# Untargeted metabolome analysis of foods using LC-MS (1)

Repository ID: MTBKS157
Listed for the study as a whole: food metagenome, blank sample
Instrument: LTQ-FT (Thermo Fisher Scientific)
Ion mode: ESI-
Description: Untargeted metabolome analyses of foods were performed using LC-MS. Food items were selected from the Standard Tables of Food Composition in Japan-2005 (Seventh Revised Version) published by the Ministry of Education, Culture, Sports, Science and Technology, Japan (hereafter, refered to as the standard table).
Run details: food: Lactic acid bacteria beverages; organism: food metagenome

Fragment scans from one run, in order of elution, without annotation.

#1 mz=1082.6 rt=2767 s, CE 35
1039.6:100.0% 1038.6:59.3%

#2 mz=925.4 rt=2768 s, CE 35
910.6:27.4% 909.5:99.5% 908.5:100.0% 904.6:2.3% 891.5:2.2% 865.5:1.2% 821.5:3.5% 820.5:8.9% 819.5:1.7% 799.5:3.1% 798.6:4.6% 652.4:4.9% 651.5:11.8% 650.7:6.3% 649.4:5.2% 648.5:9.9% 647.5:4.8% 639.4:2.0% 638.5:1.4% 631.5:1.7% 630.6:3.6% 629.3:1.5% 542.0:1.2% 539.4:23.2% 538.4:69.4% 537.3:44.3% 501.4:1.4% 493.3:1.3% 483.3:3.1% 433.3:2.4% 432.3:2.4% 431.4:4.4% 388.4:4.9% 278.1:5.3% 277.2:9.0% 274.2:1.5%

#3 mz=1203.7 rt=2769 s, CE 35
1185.7:16.2% 1146.7:4.0% 1133.9:1.1% 1107.7:3.6% 1086.5:2.3% 1049.7:7.1% 1042.6:4.3% 990.5:2.0% 973.7:4.4% 950.6:14.0% 945.5:5.9% 929.4:1.1% 877.6:100.0% 859.4:26.8% 850.4:1.8% 820.6:1.9% 781.5:2.5% 780.6:2.1% 763.4:7.5% 745.6:2.1% 740.6:23.8% 723.4:6.2% 705.5:1.5% 683.5:13.2% 633.3:12.7% 624.3:2.1% 616.4:6.0% 615.4:2.0% 606.3:1.4% 586.5:1.1% 537.4:1.6% 479.3:2.4% 475.3:3.5% 462.1:2.0% 439.4:9.4% 414.4:2.5%

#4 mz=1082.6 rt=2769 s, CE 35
1039.6:100.0% 1038.6:83.9%

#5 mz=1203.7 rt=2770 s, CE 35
1186.6:7.0% 1185.6:11.1% 1146.8:4.3% 1108.7:2.4% 1107.7:3.8% 1086.6:3.9% 1050.7:2.3% 1049.6:6.7% 973.6:2.2% 951.7:7.2% 950.6:8.6% 946.6:2.5% 945.6:3.5% 878.5:33.4% 877.5:100.0% 860.5:10.0% 859.5:22.2% 781.6:4.2% 780.5:2.0% 764.4:3.1% 763.4:7.8% 741.5:8.1% 740.5:22.2% 724.5:2.5% 723.4:5.6% 705.4:2.6% 684.5:4.3% 683.4:11.0% 634.5:3.1% 633.4:16.5% 624.5:2.8% 616.3:10.8% 479.5:2.4% 475.3:6.5% 440.5:2.3% 439.4:10.2%

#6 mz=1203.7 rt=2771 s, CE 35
1185.6:15.7% 1146.6:5.8% 1107.7:3.1% 1086.6:4.8% 1049.6:7.3% 1042.7:3.5% 990.3:1.0% 973.7:4.9% 972.6:1.3% 950.7:12.5% 945.5:5.4% 877.5:100.0% 859.6:28.3% 850.5:2.2% 820.5:1.5% 781.5:3.4% 780.3:2.1% 763.5:9.3% 745.4:1.8% 740.6:26.0% 723.5:6.1% 705.6:2.1% 683.5:13.6% 633.4:13.6% 624.4:2.2% 616.5:6.4% 615.4:3.3% 606.4:1.1% 590.4:1.0% 569.6:1.0% 537.0:1.2% 519.2:1.7% 475.4:4.0% 462.2:1.5% 439.4:9.4% 414.3:2.4%

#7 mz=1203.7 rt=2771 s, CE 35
1186.8:8.8% 1185.7:12.3% 1147.5:3.3% 1146.7:3.6% 1108.7:2.5% 1107.8:2.9% 1050.7:3.7% 1049.6:3.7% 1042.8:3.3% 973.6:3.9% 951.6:3.0% 950.6:9.4% 946.8:2.7% 945.6:4.1% 878.5:34.8% 877.5:100.0% 860.6:6.7% 859.5:30.5% 820.8:2.5% 781.5:5.9% 763.4:9.2% 745.6:2.7% 741.6:7.7% 740.5:22.2% 723.4:6.3% 684.6:3.6% 683.5:12.5% 634.6:3.1% 633.5:12.8% 624.4:2.5% 616.4:7.2% 615.5:5.0% 479.3:2.7% 475.3:4.0% 439.4:8.2% 414.4:2.8%

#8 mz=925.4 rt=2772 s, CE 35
910.6:21.1% 909.5:100.0% 908.4:66.8% 905.1:2.8% 886.9:1.3% 875.3:5.9% 821.6:10.0% 820.5:5.3% 819.3:2.8% 803.4:3.3% 799.4:5.5% 798.5:8.6% 782.6:1.5% 776.8:4.0% 671.3:1.4% 666.5:1.8% 661.5:1.5% 652.4:3.7% 651.4:8.7% 650.3:1.6% 649.5:9.3% 648.4:7.4% 647.4:1.8% 639.4:2.6% 605.8:1.3% 604.3:2.1% 539.3:22.6% 538.3:67.5% 537.4:28.4% 493.6:1.3% 431.8:2.3% 405.4:2.5% 387.4:2.6% 356.9:1.5% 278.2:2.8% 277.2:4.4%

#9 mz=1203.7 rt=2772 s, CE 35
1187.8:6.9% 1186.7:24.4% 1147.8:7.3% 1109.7:3.4% 1087.4:4.9% 1050.7:4.9% 974.7:4.0% 951.6:11.2% 950.8:3.2% 946.5:5.0% 879.5:19.6% 878.5:100.0% 877.5:39.2% 861.5:6.1% 860.5:27.2% 859.5:10.8% 782.5:3.9% 781.6:4.8% 764.5:7.1% 763.4:4.7% 742.7:3.7% 741.5:25.5% 740.5:12.2% 724.6:5.3% 706.5:3.3% 685.5:4.0% 684.5:12.0% 683.5:5.7% 634.5:10.7% 633.4:7.3% 617.5:4.9% 616.4:5.0% 615.5:4.4% 475.4:6.2% 440.4:5.9% 439.4:10.6%

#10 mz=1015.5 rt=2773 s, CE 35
998.6:3.8% 997.6:15.8% 985.5:100.0% 979.4:1.4% 968.3:1.9% 869.4:2.0% 854.4:1.3% 785.6:3.8% 716.5:3.7% 715.5:21.6% 698.5:2.5% 697.4:1.7% 638.5:8.5% 608.5:5.8%

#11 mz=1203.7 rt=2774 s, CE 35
1185.6:19.8% 1146.7:5.9% 1107.6:5.0% 1086.6:6.3% 1071.5:1.8% 1049.7:7.4% 1042.7:3.6% 1021.4:1.8% 990.4:2.1% 973.5:3.7% 950.6:15.1% 945.6:4.3% 929.6:1.6% 877.5:100.0% 859.6:34.4% 820.4:2.4% 781.4:2.3% 780.5:3.0% 763.5:11.3% 745.5:2.4% 740.6:26.1% 723.5:7.0% 719.3:1.6% 705.5:3.3% 683.6:13.3% 633.4:16.9% 624.5:2.3% 616.5:4.7% 615.6:4.6% 590.5:1.6% 576.4:1.8% 537.4:2.2% 479.4:1.6% 475.4:3.9% 462.4:2.0% 439.4:10.5%

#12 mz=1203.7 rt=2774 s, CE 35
1186.7:8.3% 1185.7:13.1% 1147.7:2.4% 1146.7:4.0% 1108.7:2.3% 1107.7:2.5% 1086.6:2.8% 1049.6:4.4% 1043.5:2.6% 1042.6:2.7% 990.6:2.3% 973.6:6.8% 951.6:3.7% 950.6:12.5% 945.6:5.9% 878.5:36.6% 877.5:100.0% 860.6:10.9% 859.5:25.3% 781.5:3.5% 764.5:2.7% 763.5:7.2% 741.7:6.5% 740.5:26.6% 724.5:2.6% 723.5:6.1% 684.4:3.8% 683.4:11.6% 634.5:3.5% 633.5:12.3% 624.4:2.8% 617.5:2.8% 616.5:6.3% 615.5:4.5% 475.4:5.4% 439.4:10.2%

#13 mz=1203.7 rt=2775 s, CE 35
1187.7:6.9% 1186.7:17.8% 1147.7:7.2% 1108.7:4.6% 1087.7:6.8% 1051.5:3.3% 1050.7:6.8% 1043.6:4.4% 974.6:3.2% 951.6:10.4% 950.8:4.0% 946.5:4.1% 879.6:22.6% 878.6:100.0% 877.5:35.8% 861.6:4.9% 860.5:20.1% 859.6:12.0% 782.5:3.1% 764.4:8.2% 763.5:7.5% 742.6:6.7% 741.5:20.3% 740.5:10.0% 724.5:4.7% 684.5:10.7% 683.5:7.0% 634.5:13.0% 633.5:7.4% 624.4:3.2% 617.4:5.9% 616.5:6.3% 475.3:6.0% 440.5:3.9% 439.5:7.9% 414.3:3.1%

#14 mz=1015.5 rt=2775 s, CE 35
998.6:1.5% 997.6:22.2% 985.5:100.0% 785.5:1.9% 772.3:1.2% 716.5:3.7% 715.5:20.9% 698.6:4.2% 697.9:1.2% 638.5:6.4% 620.4:1.1% 608.5:5.3% 588.3:1.0% 468.3:1.1%

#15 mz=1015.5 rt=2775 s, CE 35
998.5:16.5% 997.5:4.5% 986.6:100.0% 985.5:40.8% 969.5:1.3% 870.5:1.2% 855.5:1.1% 717.6:2.3% 716.4:13.2% 715.4:10.2% 698.5:1.2% 639.5:4.0% 638.5:4.0% 609.5:1.3% 608.4:4.3%

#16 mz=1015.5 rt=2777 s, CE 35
998.5:1.4% 997.6:15.3% 985.5:100.0% 716.4:3.0% 715.4:17.6% 698.5:3.6% 697.5:1.9% 638.5:6.7% 620.6:1.3% 608.4:4.8%

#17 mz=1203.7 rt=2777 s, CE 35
1187.8:9.4% 1186.8:28.3% 1147.6:4.5% 1108.9:4.7% 1087.6:3.4% 1050.6:6.1% 1043.7:4.9% 974.6:8.5% 951.6:12.3% 950.6:4.4% 946.6:4.1% 879.5:24.8% 878.5:100.0% 877.6:49.4% 861.6:7.6% 860.5:29.8% 859.6:11.7% 782.5:4.5% 781.5:4.0% 764.5:8.9% 763.4:5.1% 742.6:6.3% 741.5:27.2% 740.4:12.5% 724.6:5.1% 723.4:3.6% 684.5:16.2% 683.7:6.8% 634.5:17.2% 633.5:7.7% 617.5:5.3% 616.5:4.3% 615.5:3.4% 475.5:3.4% 440.5:5.6% 439.5:14.3%

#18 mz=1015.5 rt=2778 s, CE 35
998.6:15.2% 997.6:5.6% 986.6:100.0% 985.5:38.7% 969.6:3.1% 717.4:2.8% 716.4:12.1% 715.4:11.2% 699.6:1.5% 698.5:5.0% 639.5:5.4% 638.4:5.3% 609.5:2.3% 608.4:2.4% 473.3:1.1%

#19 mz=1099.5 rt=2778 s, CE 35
1081.5:3.6% 1076.6:1.6% 1055.6:14.1% 1044.6:1.1% 1037.9:1.0% 984.6:100.0% 983.6:67.2% 965.6:10.0% 943.1:2.2% 891.3:1.2% 886.7:1.3% 877.5:4.2% 869.5:46.4% 868.3:1.4% 837.3:1.4% 825.5:1.1% 793.3:1.4% 756.6:1.2% 721.4:3.2% 676.6:1.5% 659.3:5.9% 607.4:11.2% 593.5:5.6% 522.4:3.8% 505.4:3.0% 477.5:4.2% 452.4:1.2% 399.3:1.5%

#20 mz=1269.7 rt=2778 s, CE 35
1254.5:16.2% 1252.7:3.4% 1251.6:81.0% 1250.5:19.3% 1233.6:4.2% 1232.0:1.8% 1229.3:2.4% 1205.6:83.3% 1203.4:1.8% 1201.0:2.0% 1187.8:3.2% 1178.9:5.1% 1162.8:7.2% 1161.8:100.0% 1143.5:1.6% 1105.2:2.1% 1104.6:30.2% 1090.7:1.6% 1076.4:3.7% 1065.7:2.6% 1060.8:3.0% 1006.6:3.1% 1005.6:2.0% 993.4:1.8% 975.7:2.7% 950.5:3.8% 894.9:3.9% 893.6:15.8% 884.8:1.8% 877.4:2.0% 779.4:1.6% 730.6:2.5% 565.2:1.7% 555.5:1.8% 489.3:11.7% 408.3:4.8%

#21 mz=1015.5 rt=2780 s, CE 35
998.6:15.3% 997.5:10.7% 987.2:1.2% 986.6:100.0% 985.6:41.4% 969.6:1.5% 717.5:2.4% 716.5:15.0% 715.4:17.2% 699.5:3.3% 698.4:3.5% 639.4:4.2% 638.4:7.4% 609.5:3.2% 608.6:4.5% 572.0:1.0%

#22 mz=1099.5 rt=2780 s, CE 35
1055.8:16.3% 1055.2:3.4% 1002.3:1.9% 984.6:100.0% 983.5:65.4% 965.8:2.5% 886.5:1.8% 877.6:4.0% 869.4:44.3% 837.4:2.0% 763.5:2.8% 756.5:2.4% 753.8:2.0% 722.3:1.2% 721.4:4.8% 686.7:1.3% 676.8:2.1% 659.3:5.2% 619.5:1.7% 607.4:7.5% 522.3:3.3% 505.2:1.1% 477.4:3.7% 449.5:2.0%

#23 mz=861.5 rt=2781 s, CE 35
845.6:1.7% 844.6:100.0% 843.6:10.4% 827.4:48.1% 802.2:1.1% 786.1:1.2% 785.2:1.2% 771.1:2.4% 747.6:19.2% 696.1:3.8% 679.6:2.3% 678.3:2.0% 637.4:1.3% 634.5:5.4% 632.6:3.5% 618.6:1.1% 566.6:1.7% 521.3:4.6% 514.3:1.6% 490.6:1.0% 356.5:8.8% 339.4:2.7% 338.4:1.9% 293.3:1.2% 279.3:1.3%

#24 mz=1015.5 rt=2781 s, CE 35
1000.5:2.6% 999.5:13.5% 998.7:5.3% 987.6:100.0% 986.6:43.8% 986.0:6.2% 978.3:2.0% 970.6:1.2% 926.7:1.4% 756.7:1.2% 718.6:1.2% 717.5:15.3% 716.5:13.1% 715.6:5.5% 700.5:2.5% 699.5:5.8% 698.5:6.7% 640.7:1.8% 639.7:2.6% 638.6:2.3% 620.4:1.4% 609.4:2.2% 608.5:3.3% 469.3:1.6%

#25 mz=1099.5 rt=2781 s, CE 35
1082.1:9.1% 1056.8:11.3% 1055.7:7.8% 993.8:1.0% 985.5:100.0% 984.5:99.3% 983.5:33.4% 966.8:1.3% 966.2:1.7% 965.4:6.2% 878.5:1.3% 877.8:6.4% 870.6:35.4% 869.5:28.3% 868.8:3.6% 825.3:3.0% 773.9:1.1% 764.5:1.1% 756.5:2.7% 722.5:8.0% 721.6:6.2% 677.4:3.2% 676.3:1.3% 660.5:8.2% 659.1:3.0% 626.5:2.6% 608.5:5.8% 607.3:4.5% 593.4:3.0% 553.4:1.1% 549.3:1.2% 522.4:1.5% 478.4:2.2% 435.2:1.1% 397.5:2.2% 358.2:1.8%

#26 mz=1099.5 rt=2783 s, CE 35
1068.9:1.2% 1055.7:32.3% 993.3:1.1% 984.6:100.0% 983.5:53.8% 965.6:2.3% 886.7:1.4% 877.5:6.3% 869.4:53.3% 837.5:3.6% 825.5:1.9% 773.4:2.2% 763.3:5.6% 756.5:1.4% 721.5:4.1% 677.5:1.1% 676.7:5.3% 659.5:2.1% 633.6:3.8% 619.4:1.5% 607.6:3.4% 593.2:1.6% 589.9:2.3% 522.5:2.2% 477.5:2.3% 399.1:1.1%

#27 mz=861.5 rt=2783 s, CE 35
845.5:2.4% 844.5:100.0% 843.7:10.7% 842.8:1.9% 841.9:1.2% 827.6:57.6% 826.9:7.4% 817.3:2.4% 799.7:2.1% 785.5:4.0% 747.5:14.5% 731.6:2.9% 722.6:1.3% 703.5:3.3% 696.5:5.9% 678.4:2.7% 661.5:1.2% 637.4:1.8% 634.5:5.1% 566.4:1.1% 521.4:4.4% 357.5:2.2% 356.3:5.3% 338.3:3.2%

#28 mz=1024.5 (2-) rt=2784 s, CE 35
1893.8:4.0% 1873.2:1.5% 1009.8:100.0% 1007.0:5.3% 1006.3:3.9% 1003.7:1.5% 1002.7:83.6% 1000.4:1.7% 993.8:62.9% 988.6:1.4% 987.7:97.5% 981.1:1.1% 980.5:2.9% 971.7:3.1% 965.8:7.7% 958.2:3.1% 952.6:1.7% 945.6:1.5% 935.7:2.9% 930.2:3.7% 908.2:1.1% 889.5:1.2% 863.7:11.7% 842.6:2.9% 841.7:5.1% 784.3:1.6%

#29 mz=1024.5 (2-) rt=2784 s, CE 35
1954.7:1.4% 1873.1:1.3% 1798.2:1.7% 1010.1:3.5% 1009.5:84.5% 1006.5:8.9% 1002.4:68.2% 1000.6:4.7% 997.5:2.7% 994.3:1.2% 993.5:49.3% 988.2:4.1% 987.5:100.0% 984.2:1.3% 980.8:11.4% 971.6:6.8% 965.6:6.7% 958.0:1.1% 956.6:2.5% 952.2:1.6% 929.9:3.0% 910.4:1.1% 895.7:1.7% 894.7:4.3% 885.5:2.0% 870.3:1.5% 864.0:5.5% 863.3:16.3% 841.2:1.0% 828.1:1.5% 806.2:1.2% 786.9:1.0% 779.5:3.3%

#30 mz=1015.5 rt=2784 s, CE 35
999.7:21.7% 998.9:7.0% 987.6:100.0% 986.6:33.0% 903.4:1.4% 803.4:1.3% 787.2:2.1% 718.6:1.4% 717.5:13.3% 716.5:9.9% 700.5:5.4% 699.3:2.5% 698.3:2.0% 655.5:1.3% 640.8:3.0% 640.2:1.0% 639.4:4.7% 638.6:3.8% 610.5:3.4% 609.4:1.3% 511.6:1.8% 398.3:1.7%
